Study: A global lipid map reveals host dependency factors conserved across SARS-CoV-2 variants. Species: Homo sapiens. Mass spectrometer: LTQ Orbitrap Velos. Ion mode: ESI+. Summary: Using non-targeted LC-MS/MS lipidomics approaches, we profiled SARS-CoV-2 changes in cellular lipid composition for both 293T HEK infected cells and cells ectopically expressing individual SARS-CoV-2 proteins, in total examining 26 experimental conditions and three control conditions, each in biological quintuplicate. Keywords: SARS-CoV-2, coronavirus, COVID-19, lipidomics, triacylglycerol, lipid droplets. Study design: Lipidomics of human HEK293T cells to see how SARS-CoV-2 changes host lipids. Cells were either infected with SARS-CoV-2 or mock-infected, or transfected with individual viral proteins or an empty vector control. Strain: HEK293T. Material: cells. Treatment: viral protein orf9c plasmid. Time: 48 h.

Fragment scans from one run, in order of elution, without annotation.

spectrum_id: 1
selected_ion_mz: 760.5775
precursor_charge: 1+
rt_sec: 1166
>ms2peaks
184.010(100);
185.011(26);
186.035(8);
701.517(5)
//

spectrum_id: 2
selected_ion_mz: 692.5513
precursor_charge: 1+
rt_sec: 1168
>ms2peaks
184.074(100);
185.077(25);
186.078(12);
692.554(7)
//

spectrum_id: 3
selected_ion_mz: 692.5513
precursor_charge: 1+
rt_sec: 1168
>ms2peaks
184.005(100);
184.998(28);
186.011(12);
451.291(5)
//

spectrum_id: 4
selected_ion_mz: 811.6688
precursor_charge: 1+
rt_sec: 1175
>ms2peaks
184.085(32);
185.039(7);
186.033(4);
207.918(4);
507.342(3);
528.265(9);
529.303(4);
605.576(6);
627.576(3);
713.609(3);
714.616(6);
743.575(4);
751.875(3);
753.524(100);
768.623(7);
794.562(7)
//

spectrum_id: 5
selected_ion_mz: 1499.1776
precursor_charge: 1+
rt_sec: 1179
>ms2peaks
746.556(100);
747.658(3);
752.708(8);
753.634(92);
760.584(13);
767.614(15);
929.642(6);
936.725(5);
1440.258(5)
//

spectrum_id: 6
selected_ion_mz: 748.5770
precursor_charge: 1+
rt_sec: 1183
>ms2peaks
184.074(100);
184.094(3);
185.078(24);
186.078(10)
//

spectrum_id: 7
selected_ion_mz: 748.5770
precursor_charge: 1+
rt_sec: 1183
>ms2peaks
184.010(100);
185.022(27);
186.014(10);
364.296(9);
385.334(3);
624.455(5)
//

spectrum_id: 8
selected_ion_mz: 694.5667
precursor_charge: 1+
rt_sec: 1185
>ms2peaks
184.074(100);
185.078(29);
186.078(13)
//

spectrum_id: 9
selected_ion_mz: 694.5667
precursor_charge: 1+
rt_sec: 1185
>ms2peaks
184.030(100);
185.039(32);
186.041(14)
//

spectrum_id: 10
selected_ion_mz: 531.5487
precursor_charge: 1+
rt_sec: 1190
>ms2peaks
105.000(5);
233.049(3);
259.314(17);
271.313(100);
289.324(20)
//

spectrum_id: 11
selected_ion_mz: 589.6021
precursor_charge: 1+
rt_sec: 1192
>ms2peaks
135.133(13);
247.220(19);
251.167(23);
265.148(62);
287.244(3);
339.270(9);
449.506(11);
459.651(8);
500.494(11);
510.661(9);
513.583(44);
531.534(100);
532.473(16);
533.461(3);
538.572(6);
571.677(19)
//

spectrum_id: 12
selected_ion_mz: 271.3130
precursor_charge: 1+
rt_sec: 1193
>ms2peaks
82.105(43);
95.110(52);
108.903(45);
120.931(100);
135.165(86);
149.061(6);
157.143(14);
198.190(36);
211.132(15);
230.095(15);
240.270(38)
//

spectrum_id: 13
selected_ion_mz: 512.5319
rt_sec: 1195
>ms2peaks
94.132(3);
220.874(3);
242.249(8);
255.234(4);
258.308(4);
270.307(49);
271.024(3);
271.313(55);
288.318(15);
289.324(100);
341.804(4);
402.898(4);
417.034(3);
417.128(4);
495.528(12);
512.532(23)
//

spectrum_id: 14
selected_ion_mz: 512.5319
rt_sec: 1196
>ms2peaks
242.193(10);
259.304(4);
269.309(4);
270.305(39);
271.284(100);
288.323(10);
289.300(34);
482.417(5);
483.454(9);
493.874(5);
494.545(21);
495.500(69)
//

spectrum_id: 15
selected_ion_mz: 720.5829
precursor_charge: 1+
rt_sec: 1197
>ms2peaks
184.072(100);
185.056(29);
186.052(11)
//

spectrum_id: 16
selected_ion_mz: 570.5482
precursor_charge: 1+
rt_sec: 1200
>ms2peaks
121.085(4);
123.032(6);
135.083(11);
137.118(4);
149.081(7);
151.142(4);
158.146(5);
207.233(5);
225.156(47);
254.304(19);
271.275(6);
272.271(100);
328.305(12);
496.476(14);
514.498(3)
//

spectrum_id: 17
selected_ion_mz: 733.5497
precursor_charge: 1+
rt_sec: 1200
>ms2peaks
120.966(47);
145.998(5);
164.009(100);
184.074(19);
272.298(3);
401.207(3);
448.283(7);
570.549(78);
592.531(80);
610.540(3);
690.508(23);
733.550(7)
//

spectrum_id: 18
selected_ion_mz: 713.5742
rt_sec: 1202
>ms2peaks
570.553(10);
571.552(13);
572.555(100)
//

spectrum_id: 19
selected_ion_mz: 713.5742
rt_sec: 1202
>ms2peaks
570.588(10);
571.612(15);
572.567(100)
//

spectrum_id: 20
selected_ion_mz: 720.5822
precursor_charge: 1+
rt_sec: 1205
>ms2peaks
184.074(100);
185.077(27);
186.078(12)
//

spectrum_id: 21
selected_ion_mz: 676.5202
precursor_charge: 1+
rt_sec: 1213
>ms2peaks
95.086(3);
97.101(3);
135.117(4);
238.224(3);
266.284(6);
267.289(9);
268.291(3);
311.259(61);
312.262(100);
313.265(59);
364.262(8);
365.266(11);
366.268(8);
535.511(8)
//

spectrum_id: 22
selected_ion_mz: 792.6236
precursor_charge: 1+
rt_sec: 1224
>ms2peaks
184.015(25);
606.833(4);
607.578(31);
651.536(100);
733.595(20);
734.551(79);
748.726(5);
749.598(5);
774.711(12)
//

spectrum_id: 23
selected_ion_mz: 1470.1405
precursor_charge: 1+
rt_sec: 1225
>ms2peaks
734.650(64);
735.655(100);
736.645(54);
748.635(9);
749.692(13);
750.660(7);
918.693(6);
919.694(3);
1411.197(5)
//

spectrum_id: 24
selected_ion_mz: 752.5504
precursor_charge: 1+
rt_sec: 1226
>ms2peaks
361.291(7);
362.424(9);
363.398(10);
364.355(75);
365.357(100);
366.357(49);
387.386(27);
388.365(53);
389.377(33);
390.367(22);
391.379(33);
392.380(18);
611.581(5);
693.746(5);
709.581(7);
734.603(59)
//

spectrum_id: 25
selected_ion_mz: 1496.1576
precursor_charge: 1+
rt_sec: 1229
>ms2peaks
733.980(7);
734.618(54);
735.592(91);
736.600(42);
748.584(6);
749.617(12);
750.588(5);
760.553(60);
761.626(100);
762.632(55);
774.651(7);
775.620(16);
776.646(7);
917.909(4);
918.737(5);
943.574(4);
944.600(7);
945.626(7);
1436.618(4);
1437.321(6)
//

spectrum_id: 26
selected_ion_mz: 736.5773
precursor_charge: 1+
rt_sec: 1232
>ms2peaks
184.074(100);
185.078(27);
186.078(11)
//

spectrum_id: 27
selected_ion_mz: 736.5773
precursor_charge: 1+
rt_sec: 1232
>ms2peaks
184.038(100);
185.036(34);
186.049(13)
//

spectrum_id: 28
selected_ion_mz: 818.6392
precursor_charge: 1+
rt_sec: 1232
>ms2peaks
184.055(100);
480.432(5);
578.451(12);
677.644(13);
759.683(4);
760.622(66)
//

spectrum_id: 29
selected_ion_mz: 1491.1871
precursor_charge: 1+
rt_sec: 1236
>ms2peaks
730.860(3);
731.717(36);
732.684(71);
733.728(39);
760.682(50);
761.643(82);
762.652(42);
774.495(4);
775.736(14);
776.655(5);
943.654(45);
944.754(100);
945.789(63);
1434.313(4)
//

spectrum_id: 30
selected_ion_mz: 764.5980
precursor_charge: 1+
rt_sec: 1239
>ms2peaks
184.074(100);
185.078(45);
186.078(48);
187.082(11)
//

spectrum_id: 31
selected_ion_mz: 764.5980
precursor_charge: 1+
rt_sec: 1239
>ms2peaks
184.054(100);
185.060(48);
186.043(38);
187.088(9)
//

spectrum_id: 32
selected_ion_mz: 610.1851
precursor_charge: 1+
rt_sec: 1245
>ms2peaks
91.058(11);
149.045(21);
167.056(12);
221.085(26);
225.044(5);
239.096(28);
281.052(11);
285.010(46);
299.062(34);
344.977(8);
355.071(100);
400.986(13);
415.038(12);
418.996(14)
//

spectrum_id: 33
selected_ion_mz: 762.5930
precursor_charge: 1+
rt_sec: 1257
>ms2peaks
184.045(100);
185.035(23);
186.030(9);
506.292(3);
719.523(6)
//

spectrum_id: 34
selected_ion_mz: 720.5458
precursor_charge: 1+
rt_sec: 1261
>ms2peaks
577.586(11);
578.606(15);
579.569(100)
//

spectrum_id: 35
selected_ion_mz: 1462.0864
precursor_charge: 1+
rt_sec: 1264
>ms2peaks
577.549(29);
603.365(55);
604.180(5);
671.701(17);
718.730(25);
732.713(9);
742.559(42);
744.471(100);
762.522(26);
998.874(4);
1419.311(8)
//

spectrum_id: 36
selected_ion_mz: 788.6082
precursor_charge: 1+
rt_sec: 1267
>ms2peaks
184.015(100);
185.016(22);
186.012(7);
506.265(4)
//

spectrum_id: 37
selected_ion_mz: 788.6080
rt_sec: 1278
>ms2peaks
184.074(100);
185.078(20);
186.078(6)
//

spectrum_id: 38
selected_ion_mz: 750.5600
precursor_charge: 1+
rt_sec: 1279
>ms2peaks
184.074(100);
185.078(26);
186.078(10)
//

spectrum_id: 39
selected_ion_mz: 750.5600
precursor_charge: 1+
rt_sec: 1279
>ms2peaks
184.063(100);
185.034(19);
186.149(8);
364.391(3);
387.371(3);
392.340(13);
607.400(3);
625.618(10);
626.684(17);
663.551(19);
706.636(13);
707.604(16);
732.622(4)
//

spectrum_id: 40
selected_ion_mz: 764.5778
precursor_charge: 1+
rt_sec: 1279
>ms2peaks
280.324(3);
361.405(4);
378.303(100);
387.329(55);
404.307(16);
746.635(17)
//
